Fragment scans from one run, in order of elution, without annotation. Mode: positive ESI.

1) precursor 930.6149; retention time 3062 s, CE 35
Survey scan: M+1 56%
Mass:
309.224 311.330 335.347 337.355 571.448 589.454 733.184 751.201
RA:
2 1 1 5 27 100 7 1

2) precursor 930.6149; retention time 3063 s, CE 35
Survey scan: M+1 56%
Mass:
337.238 448.995 571.595 573.467 589.448 590.322 603.260 613.377 615.689 651.210 657.672 715.266 831.896 832.529 870.793 877.518 883.557 912.376
RA:
10 8 20 7 100 27 7 10 7 9 7 15 7 8 20 12 7 13

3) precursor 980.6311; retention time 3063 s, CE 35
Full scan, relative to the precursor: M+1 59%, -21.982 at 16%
Mass:
371.117 407.113 545.192 639.411 657.466 659.349 679.030 739.018 829.133 838.775 883.070 893.379 894.922 912.671 935.558 943.643 961.240 962.717
RA:
35 55 64 100 32 37 47 39 35 43 31 43 43 39 49 32 74 39

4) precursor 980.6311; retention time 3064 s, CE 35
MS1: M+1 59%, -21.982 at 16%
Mass:
428.147 429.656 447.304 450.534 492.584 547.708 581.683 587.125 633.100 640.413 661.276 688.461 727.674 777.783 779.350 847.897 867.439 963.184
RA:
41 62 56 38 66 71 60 43 56 100 35 85 58 34 69 60 96 71

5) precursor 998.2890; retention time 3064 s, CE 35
Mass:
324.722 341.139 355.340 361.149 376.970 428.951 589.444 669.684 699.634 701.616 785.676 836.872 868.675 953.843 961.602 962.650 979.972 981.193
RA:
7 13 14 7 13 20 9 9 11 11 16 10 11 11 24 100 8 8

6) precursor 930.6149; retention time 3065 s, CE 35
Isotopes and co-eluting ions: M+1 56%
Mass:
309.268 311.337 335.347 337.339 477.374 505.297 571.542 589.427 733.259 751.053 893.424
RA:
2 2 2 5 1 1 27 100 6 1 1

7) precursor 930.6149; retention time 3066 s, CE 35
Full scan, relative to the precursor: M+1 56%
Mass:
336.963 433.746 447.664 473.570 571.595 589.329 590.074 590.685 602.652 618.456 639.544 821.080 871.530 883.593 886.780 893.231 895.336 913.547
RA:
11 9 16 8 40 100 34 32 13 8 9 12 10 8 8 10 8 23

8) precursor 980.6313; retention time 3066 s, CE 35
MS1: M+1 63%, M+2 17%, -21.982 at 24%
Mass:
496.533 535.404 555.293 561.645 603.007 657.652 669.584 724.392 851.429 893.870 894.501 922.616 943.865 947.616 961.711 962.684 964.382 964.995
RA:
21 20 51 69 31 16 44 51 29 19 14 15 41 36 100 46 17 19

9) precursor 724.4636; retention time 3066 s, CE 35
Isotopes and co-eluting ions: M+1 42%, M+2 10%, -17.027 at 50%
Mass:
343.175 394.071 395.245 431.164 476.307 527.744 535.441 575.365 611.317 642.534 651.959 675.482 679.050 692.199 693.210 705.545 706.505 707.678
RA:
15 15 39 15 15 18 15 49 38 19 18 31 18 33 29 100 29 25

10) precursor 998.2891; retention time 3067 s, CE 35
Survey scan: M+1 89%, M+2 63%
Mass:
341.119 371.274 428.917 477.017 502.980 518.881 597.333 608.357 641.829 683.787 685.869 755.378 824.292 898.676 962.303 969.651 979.442 981.101
RA:
13 12 100 55 21 18 20 25 14 30 15 18 13 13 48 15 30 25

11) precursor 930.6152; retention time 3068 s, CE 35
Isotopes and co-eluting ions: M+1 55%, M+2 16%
Mass:
309.298 311.304 335.379 337.341 571.407 589.375 733.243 751.035 892.872 893.715
RA:
2 2 3 5 27 100 7 1 1 1

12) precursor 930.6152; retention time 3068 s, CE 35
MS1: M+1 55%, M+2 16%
Mass:
311.171 337.350 361.852 571.457 572.340 589.388 590.449 623.516 657.806 733.349 763.508 800.786 817.813 831.576 837.237 895.241 912.427 913.289
RA:
4 5 3 29 5 100 11 3 5 5 3 3 8 4 3 7 7 6

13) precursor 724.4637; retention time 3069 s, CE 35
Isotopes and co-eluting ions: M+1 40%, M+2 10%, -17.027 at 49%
Mass:
383.372 423.113 428.397 501.399 556.369 558.860 613.142 660.890 663.366 669.309 671.584 674.363 675.329 679.227 688.600 705.545 706.312 707.321
RA:
12 10 10 29 10 10 15 14 12 10 10 17 26 17 11 69 100 24

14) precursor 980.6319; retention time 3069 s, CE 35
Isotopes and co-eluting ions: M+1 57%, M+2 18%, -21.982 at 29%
Mass:
333.306 334.358 362.331 421.288 586.502 628.509 641.488 655.228 669.235 674.418 735.498 769.451 792.048 795.671 909.384 935.131 943.622 944.753
RA:
29 45 58 43 100 96 58 65 48 71 43 56 34 84 63 48 30 52

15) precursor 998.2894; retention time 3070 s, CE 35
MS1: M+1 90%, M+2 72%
Mass:
327.094 355.120 401.171 502.800 535.685 611.537 618.594 673.555 688.818 693.433 704.398 810.467 818.817 905.577 945.915 961.160 962.226 965.359
RA:
22 41 25 43 23 21 42 31 43 47 33 30 24 47 88 52 100 34

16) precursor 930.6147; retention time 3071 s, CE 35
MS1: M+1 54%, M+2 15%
Mass:
358.196 522.658 527.490 589.470 590.460 638.097 646.503 663.291 733.368 768.348 772.869 793.541 832.045 845.881 871.139 891.734 911.785 912.849
RA:
12 11 9 100 37 14 17 10 13 9 9 14 10 8 8 13 16 19

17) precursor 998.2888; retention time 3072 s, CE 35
Mass:
325.160 370.878 430.233 503.742 509.335 604.986 629.459 654.512 670.135 724.216 742.681 746.225 866.807 885.864 962.640 963.593 980.738 981.866
RA:
49 45 31 38 26 28 36 45 31 26 33 32 37 48 30 100 61 35

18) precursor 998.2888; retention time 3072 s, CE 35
Mass:
341.196 355.218 428.902 502.776 503.410 516.476 644.592 654.194 743.688 839.456 876.391 907.779 916.583 951.685 962.213 962.862 977.804 979.623
RA:
45 10 21 70 26 17 20 13 13 10 15 35 14 32 100 15 13 11

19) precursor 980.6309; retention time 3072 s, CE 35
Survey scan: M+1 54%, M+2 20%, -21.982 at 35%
Mass:
347.908 440.369 445.039 527.560 537.238 548.997 600.824 675.503 681.936 685.697 701.601 733.579 769.703 782.601 866.478 893.856 962.057 962.730
RA:
25 24 18 53 26 17 41 46 28 59 28 37 40 25 39 54 100 19

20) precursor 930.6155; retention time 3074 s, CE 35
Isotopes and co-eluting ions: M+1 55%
Mass:
309.348 311.295 335.307 337.307 432.107 433.127 571.400 589.374 715.620 732.558 733.339 893.372 911.114 912.196
RA:
2 2 4 6 1 1 28 100 1 1 6 3 1 1

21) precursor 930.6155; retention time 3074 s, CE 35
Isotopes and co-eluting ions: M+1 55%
Mass:
337.058 417.478 432.977 479.388 589.374 620.830 659.171 661.503 716.597 733.172 743.301 867.655 871.457 887.405 896.003 903.746 912.850 913.819
RA:
12 8 7 10 100 9 11 7 9 8 9 19 15 8 8 8 8 20

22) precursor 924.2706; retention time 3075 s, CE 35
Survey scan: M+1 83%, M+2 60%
Mass:
267.098 280.943 324.936 341.073 355.061 370.681 428.963 444.889 502.849 519.044 577.019 605.775 611.656 750.882 838.279 888.382 905.626 906.508
RA:
16 18 25 30 33 13 100 16 9 11 9 7 6 11 10 36 11 10

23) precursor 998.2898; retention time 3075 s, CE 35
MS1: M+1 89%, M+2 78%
Mass:
428.876 502.215 502.900 628.814 641.764 674.456 697.669 702.569 708.452 733.287 749.436 801.414 883.391 927.465 934.157 943.382 962.181 977.373
RA:
61 16 32 17 18 20 17 49 21 23 18 16 39 30 40 32 100 30

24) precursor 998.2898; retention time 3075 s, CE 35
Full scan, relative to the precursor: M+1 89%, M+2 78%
Mass:
341.126 355.745 399.398 429.057 430.050 555.540 647.828 659.906 682.444 730.913 758.629 777.659 794.396 861.522 939.060 941.734 962.467 963.825
RA:
42 25 35 36 18 25 19 15 20 24 24 40 20 24 23 27 38 100

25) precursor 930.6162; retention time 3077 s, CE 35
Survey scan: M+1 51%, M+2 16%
Mass:
309.260 311.337 335.286 337.296 356.379 430.914 432.991 477.267 491.299 571.354 589.391 732.673 733.447 751.015 893.122 893.850 911.539
RA:
2 3 4 5 1 2 1 1 1 25 100 1 6 1 3 2 1

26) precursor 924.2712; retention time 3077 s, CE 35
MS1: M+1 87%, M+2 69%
Mass:
266.958 281.318 325.061 341.129 355.063 370.899 429.031 434.672 444.883 509.712 518.837 597.498 649.299 835.690 879.424 887.731 888.634 905.436
RA:
7 11 9 18 30 21 100 4 15 6 8 5 5 4 6 18 39 18

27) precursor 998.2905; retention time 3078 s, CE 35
Mass:
341.026 429.068 439.247 479.757 492.035 501.411 707.970 709.445 715.662 745.229 768.057 813.802 814.561 936.877 941.563 962.490 965.468 979.471
RA:
31 29 19 13 17 12 13 17 14 18 36 19 14 15 15 100 12 13

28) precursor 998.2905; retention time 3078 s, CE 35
Mass:
339.352 342.193 354.937 429.118 429.986 463.909 625.743 720.520 743.740 745.319 759.790 798.377 886.310 895.454 912.724 962.431 963.542 980.547
RA:
31 18 50 57 25 20 23 20 21 39 19 27 22 39 58 58 100 85

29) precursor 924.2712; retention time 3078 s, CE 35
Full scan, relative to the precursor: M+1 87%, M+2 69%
Mass:
325.142 341.053 354.916 356.263 370.993 429.095 430.151 444.695 445.307 519.125 592.904 673.570 879.487 886.176 888.158 889.072 889.728 906.587
RA:
14 43 63 13 35 100 26 14 15 11 11 10 10 11 33 43 38 26

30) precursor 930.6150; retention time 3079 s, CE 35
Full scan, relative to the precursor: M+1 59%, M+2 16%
Mass:
309.293 311.227 335.178 337.193 355.284 431.097 432.162 571.411 589.409 697.362 715.564 733.438 877.491 892.663 893.431 894.503 911.701 912.805
RA:
1 3 4 6 1 1 1 29 100 1 2 6 1 1 3 2 2 1

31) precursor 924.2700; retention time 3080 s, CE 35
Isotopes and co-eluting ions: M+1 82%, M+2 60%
Mass:
266.188 267.066 281.298 294.865 325.014 339.359 341.192 355.053 370.888 428.967 429.669 444.917 502.922 567.688 847.774 888.505 891.826 906.516
RA:
7 11 9 8 16 8 32 42 33 100 7 22 12 7 7 87 8 10

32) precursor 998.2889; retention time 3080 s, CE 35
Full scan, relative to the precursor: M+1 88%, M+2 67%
Mass:
325.219 340.678 370.729 429.005 502.830 619.239 685.653 715.410 741.432 823.683 851.461 853.045 907.778 923.974 961.927 962.615 977.723 979.265
RA:
64 36 58 67 43 47 78 100 59 42 36 66 34 56 68 88 69 61

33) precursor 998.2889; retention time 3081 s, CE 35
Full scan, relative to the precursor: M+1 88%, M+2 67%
Mass:
281.127 428.904 445.957 506.237 510.416 516.451 551.241 591.460 614.780 676.117 741.208 886.331 923.672 928.489 949.534 963.654 980.045 980.989
RA:
21 15 14 17 24 15 23 19 17 14 20 16 13 32 18 100 28 12

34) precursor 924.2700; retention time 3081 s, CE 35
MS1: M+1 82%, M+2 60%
Mass:
267.126 281.001 282.345 325.053 341.199 355.084 370.389 371.146 428.948 429.973 444.966 502.702 875.394 887.347 888.575 889.507 906.278 907.505
RA:
11 12 10 11 18 44 8 21 100 39 11 18 10 12 66 33 20 8

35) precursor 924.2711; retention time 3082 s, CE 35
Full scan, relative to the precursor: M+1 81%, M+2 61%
Mass:
267.083 281.081 325.106 327.129 341.039 355.145 370.847 428.960 444.932 502.375 503.006 518.776 576.282 649.993 650.666 887.685 888.502 905.106
RA:
7 11 11 3 25 46 25 100 19 2 7 6 2 3 3 8 47 3

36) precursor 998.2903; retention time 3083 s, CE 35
Mass:
340.944 369.047 371.169 428.815 502.999 511.397 515.124 518.728 611.248 682.453 712.653 903.412 921.964 938.019 962.734 977.494 979.691 980.964
RA:
40 21 30 100 27 21 17 17 20 19 18 16 17 16 70 22 66 24

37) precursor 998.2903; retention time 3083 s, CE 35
Mass:
281.154 325.141 341.169 345.158 355.954 372.022 427.381 430.170 664.524 674.848 688.756 747.208 881.493 886.059 945.284 962.771 963.557 980.571
RA:
32 23 16 22 27 27 34 30 20 29 17 17 16 30 17 64 100 30

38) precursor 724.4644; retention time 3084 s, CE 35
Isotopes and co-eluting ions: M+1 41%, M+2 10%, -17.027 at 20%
Mass:
450.347 465.394 481.397 495.683 527.297 584.001 597.512 611.566 623.329 648.084 663.406 675.406 679.677 688.802 691.955 705.013 705.733 706.699
RA:
39 29 46 29 25 35 29 100 34 27 44 85 36 32 32 38 58 77

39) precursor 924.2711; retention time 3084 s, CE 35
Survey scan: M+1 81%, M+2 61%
Mass:
281.124 281.962 325.033 341.129 342.142 355.042 356.100 370.798 428.999 429.896 444.918 503.075 518.402 730.102 888.377 889.189 889.815 907.774
RA:
15 14 17 20 16 49 13 21 49 22 19 8 9 8 100 36 11 13

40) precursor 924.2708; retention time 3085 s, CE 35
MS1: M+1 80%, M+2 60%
Mass:
267.049 281.088 325.106 326.941 341.125 355.032 370.859 428.924 444.847 503.012 518.862 576.682 649.815 650.717 887.109 888.489 904.838 906.705
RA:
8 16 13 3 28 47 21 100 18 8 9 5 4 4 8 52 4 3

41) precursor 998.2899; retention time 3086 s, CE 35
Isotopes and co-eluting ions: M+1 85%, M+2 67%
Mass:
342.187 370.954 428.373 518.512 648.944 682.270 701.459 704.852 735.625 798.460 832.694 873.718 881.023 912.851 953.993 962.177 980.964 981.808
RA:
28 32 25 26 27 53 29 26 27 48 25 27 28 77 50 100 36 26

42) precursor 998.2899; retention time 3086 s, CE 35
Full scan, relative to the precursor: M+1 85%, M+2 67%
Mass:
342.125 429.112 444.784 502.778 503.941 565.614 615.649 667.698 799.139 801.144 849.892 884.229 926.207 938.640 945.408 962.272 963.235 980.615
RA:
23 37 24 42 43 32 18 23 18 33 39 37 58 32 31 55 100 19

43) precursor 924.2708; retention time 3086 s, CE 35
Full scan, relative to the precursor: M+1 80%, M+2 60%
Mass:
281.149 310.350 325.181 341.167 355.072 356.106 370.996 428.857 429.972 444.815 502.695 650.657 797.653 821.066 887.939 888.601 889.706 906.971
RA:
9 3 7 23 53 5 17 100 20 16 15 11 3 3 26 45 13 7

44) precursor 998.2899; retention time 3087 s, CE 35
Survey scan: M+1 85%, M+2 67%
Mass:
296.078 370.689 494.443 502.844 520.745 586.011 671.210 702.438 705.270 708.313 743.167 784.238 857.717 954.919 956.213 963.548 964.367 981.417
RA:
17 44 18 31 24 28 29 18 24 30 25 22 34 17 20 100 61 18

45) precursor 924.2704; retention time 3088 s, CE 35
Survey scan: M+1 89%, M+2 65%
Mass:
266.981 281.178 325.071 341.057 355.055 370.855 428.367 429.025 444.961 502.870 518.730 576.332 650.389 887.344 888.443 889.575 904.593 905.547
RA:
6 15 10 24 52 26 7 100 22 13 5 3 6 6 48 3 2 3

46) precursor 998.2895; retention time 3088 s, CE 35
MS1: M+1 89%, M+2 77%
Mass:
341.357 355.064 371.062 444.905 502.515 671.488 701.776 720.055 781.609 832.625 866.560 868.576 907.783 914.766 926.371 952.637 962.450 979.405
RA:
71 29 100 20 42 19 29 41 37 26 48 21 21 69 29 28 37 21

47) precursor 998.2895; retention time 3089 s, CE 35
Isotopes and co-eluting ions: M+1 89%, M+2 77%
Mass:
281.167 340.999 355.079 363.422 414.892 428.969 430.135 559.799 577.281 730.279 873.722 929.060 941.955 953.534 962.313 963.460 966.128 980.452
RA:
17 15 24 15 18 31 15 14 15 23 19 40 14 22 100 89 14 33

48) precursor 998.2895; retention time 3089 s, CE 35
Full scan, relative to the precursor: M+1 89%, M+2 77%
Mass:
327.208 339.312 342.085 415.030 429.193 430.964 491.865 593.233 641.580 651.392 673.082 702.890 719.628 743.360 885.490 950.448 963.896 982.737
RA:
44 25 29 21 75 23 29 23 64 55 21 30 32 26 88 22 100 40

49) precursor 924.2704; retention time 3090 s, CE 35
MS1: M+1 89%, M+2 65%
Mass:
280.962 325.149 326.190 341.024 342.112 355.022 356.037 370.785 428.999 430.089 444.882 502.847 504.136 518.904 887.721 888.455 889.488 906.533
RA:
12 9 11 19 10 51 6 26 100 27 13 7 7 18 7 49 25 10

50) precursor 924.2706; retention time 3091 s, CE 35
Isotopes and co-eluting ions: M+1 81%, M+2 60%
Mass:
267.066 281.083 325.116 327.017 341.123 355.031 370.876 428.981 444.903 502.856 518.798 576.229 650.547 869.291 872.604 887.687 888.541 906.529
RA:
8 14 10 3 25 53 19 100 20 12 6 4 4 2 2 11 48 3

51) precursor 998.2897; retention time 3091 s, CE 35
Mass:
341.032 342.306 370.952 429.266 444.917 502.877 550.293 639.518 720.414 741.523 760.562 882.563 891.541 912.794 962.360 966.169 967.373 978.452
RA:
89 27 51 100 35 40 49 26 62 27 31 29 29 27 77 36 28 47

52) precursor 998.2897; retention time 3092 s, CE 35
Mass:
281.189 341.242 347.227 355.205 429.175 502.790 643.458 685.865 740.492 837.929 852.467 895.782 897.989 947.983 951.963 961.302 962.365 963.434
RA:
44 21 41 48 64 100 32 33 19 47 28 20 30 29 36 36 55 45

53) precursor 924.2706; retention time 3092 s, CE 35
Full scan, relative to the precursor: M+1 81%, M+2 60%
Mass:
268.081 325.026 341.173 355.124 370.713 372.169 428.989 430.097 444.823 503.064 519.020 519.859 661.074 857.571 888.333 889.535 894.298 906.606
RA:
12 18 13 53 15 10 100 87 23 15 13 21 9 17 86 24 9 21

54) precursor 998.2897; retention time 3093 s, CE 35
Mass:
280.983 282.268 324.978 343.042 430.219 431.136 598.831 644.773 663.514 687.479 704.814 717.487 718.653 826.729 841.803 872.678 968.822 981.662
RA:
33 44 33 56 31 52 32 50 38 65 64 33 30 100 44 37 33 54

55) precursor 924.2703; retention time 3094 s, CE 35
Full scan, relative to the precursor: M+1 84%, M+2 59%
Mass:
267.066 281.204 325.036 341.098 355.131 370.438 371.081 428.994 444.854 502.877 518.704 649.960 650.943 869.563 887.325 887.936 888.550 905.497
RA:
7 8 12 24 53 5 19 100 16 9 4 4 4 3 7 4 49 4

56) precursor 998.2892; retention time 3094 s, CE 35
Mass:
341.057 370.823 444.890 585.573 615.545 727.161 745.108 761.547 796.756 862.345 913.680 926.433 937.320 943.504 953.279 962.358 979.782 980.800
RA:
19 15 19 10 10 19 11 12 16 9 16 13 13 15 16 100 23 40

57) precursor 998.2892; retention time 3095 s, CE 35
Mass:
340.861 352.103 355.159 489.017 502.690 643.803 707.564 715.534 741.079 769.676 811.455 945.677 962.510 963.410 964.114 971.948 980.615 981.777
RA:
12 15 16 13 17 22 19 12 17 15 24 12 32 100 18 15 12 12

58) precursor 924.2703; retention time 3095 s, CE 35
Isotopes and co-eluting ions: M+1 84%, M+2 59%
Mass:
267.204 281.134 324.832 341.149 355.089 370.777 415.001 428.926 430.066 441.162 445.167 596.458 661.506 862.346 888.048 888.650 889.573 904.568
RA:
13 27 17 41 68 24 14 96 50 11 15 12 16 12 19 100 43 11

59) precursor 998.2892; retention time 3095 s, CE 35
Mass:
326.989 370.955 502.851 640.190 695.406 698.277 710.558 741.348 757.885 801.679 869.411 885.520 928.753 950.196 964.150 964.877 981.282 982.843
RA:
66 39 100 44 80 47 41 40 48 35 41 55 62 92 36 69 35 40

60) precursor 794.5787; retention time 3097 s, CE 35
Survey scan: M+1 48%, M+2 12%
Mass:
335.310 337.221 491.339 495.402 517.441 519.164 597.462 615.401 616.525 741.450 756.921 759.272 775.461 777.190
RA:
4 4 2 1 1 1 13 100 3 1 1 6 2 2

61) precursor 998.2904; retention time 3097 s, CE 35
Mass:
370.919 428.989 438.518 444.771 492.280 522.169 609.061 684.428 715.425 790.462 852.549 886.700 927.146 935.522 944.485 962.430 965.242 979.635
RA:
10 23 10 25 8 14 13 17 8 10 16 8 13 25 8 100 13 8

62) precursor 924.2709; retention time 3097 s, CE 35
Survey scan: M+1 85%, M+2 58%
Mass:
281.069 324.863 341.217 355.010 358.431 370.980 429.019 444.975 503.224 569.155 650.766 683.663 716.245 791.373 861.379 887.787 888.399 905.642
RA:
16 24 38 74 10 21 100 13 16 10 15 8 8 9 11 20 36 18

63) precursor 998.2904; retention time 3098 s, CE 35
Mass:
325.165 428.938 502.982 503.699 520.104 573.696 657.362 669.716 702.596 716.494 726.480 762.578 811.777 819.300 859.600 954.492 962.574 966.341
RA:
11 27 16 17 10 14 11 15 11 15 12 17 20 11 12 13 100 17

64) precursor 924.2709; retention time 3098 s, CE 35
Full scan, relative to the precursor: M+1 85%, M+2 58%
Mass:
267.198 281.016 325.048 341.021 355.124 356.240 371.024 429.001 430.015 444.728 502.754 503.934 518.736 650.821 887.942 888.716 889.760 906.558
RA:
8 18 6 36 62 7 18 100 28 18 12 9 18 8 10 74 12 7

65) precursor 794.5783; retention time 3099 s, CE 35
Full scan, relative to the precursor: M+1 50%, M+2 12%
Mass:
335.246 337.244 491.420 517.343 597.484 615.461 616.520 741.072 759.366 775.494 776.590 777.284
RA:
4 4 1 1 14 100 2 1 5 1 2 1

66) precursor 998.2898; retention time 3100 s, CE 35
Mass:
355.113 370.776 389.223 429.013 502.859 519.082 745.307 837.606 885.615 895.648 951.375 952.616 962.193 962.923 965.540 979.166 980.091 980.813
RA:
32 20 18 18 100 36 23 21 31 33 33 16 58 51 25 28 18 20

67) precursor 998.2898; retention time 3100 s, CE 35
Mass:
368.981 429.003 518.736 705.749 823.064 839.543 867.151 870.474 884.617 902.779 947.386 952.608 963.120 963.841 967.653 970.650 980.576 981.542
RA:
19 42 22 34 20 20 28 19 21 29 22 30 100 49 45 29 39 79

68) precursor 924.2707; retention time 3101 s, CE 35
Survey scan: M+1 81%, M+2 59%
Mass:
281.294 295.000 325.058 340.965 355.054 371.072 415.057 429.027 444.921 502.907 567.342 607.617 639.261 649.751 796.462 887.811 888.652 905.565
RA:
10 11 17 43 51 27 16 100 20 18 11 11 16 9 10 13 38 12

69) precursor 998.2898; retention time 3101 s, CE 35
Mass:
326.211 343.007 429.111 430.502 566.253 576.594 658.131 715.577 743.796 807.549 829.499 871.215 901.012 941.895 945.536 964.456 980.148 982.035
RA:
20 14 25 45 13 18 18 14 12 18 16 16 18 12 26 100 21 16

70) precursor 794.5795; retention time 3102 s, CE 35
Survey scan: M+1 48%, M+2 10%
Mass:
335.284 337.344 491.450 505.540 597.498 615.453 616.436 759.317 775.355 777.282
RA:
3 4 1 1 12 100 2 5 1 1

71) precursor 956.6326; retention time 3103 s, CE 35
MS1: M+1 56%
Mass:
357.278 430.655 487.673 489.444 597.535 615.480 659.409 699.348 700.851 758.861 778.788 785.753 843.543 865.215 871.895 920.296 936.795 937.685
RA:
6 5 11 6 27 100 41 13 7 13 9 11 12 8 12 8 17 24

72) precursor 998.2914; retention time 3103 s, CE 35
Mass:
314.013 325.140 355.068 401.442 428.867 610.789 689.406 701.076 708.578 728.786 846.662 869.902 885.762 897.441 930.247 959.107 962.400 977.700
RA:
9 8 7 6 14 11 13 16 24 12 12 15 10 24 11 8 100 18

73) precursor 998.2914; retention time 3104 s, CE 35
Mass:
342.164 355.163 371.650 428.976 430.086 499.207 503.017 519.785 617.204 644.906 684.437 707.416 758.791 843.608 913.232 960.657 962.479 963.451
RA:
61 55 21 69 22 33 100 55 26 43 21 31 27 27 46 19 66 50

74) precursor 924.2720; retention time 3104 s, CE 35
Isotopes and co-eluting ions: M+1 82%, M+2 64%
Mass:
267.107 325.062 341.013 355.152 370.868 413.262 428.935 445.075 543.062 599.418 699.609 738.492 788.296 839.338 887.313 888.605 905.340 906.683
RA:
23 10 11 77 25 9 100 11 8 11 10 9 9 9 13 70 58 12

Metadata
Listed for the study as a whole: Physcomitrium patens, blank sample
Mass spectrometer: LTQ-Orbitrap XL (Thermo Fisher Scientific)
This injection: treatment: 18O treatment; strain: Gransden; organism: Physcomitrium patens; tissue: gametophore
Dataset: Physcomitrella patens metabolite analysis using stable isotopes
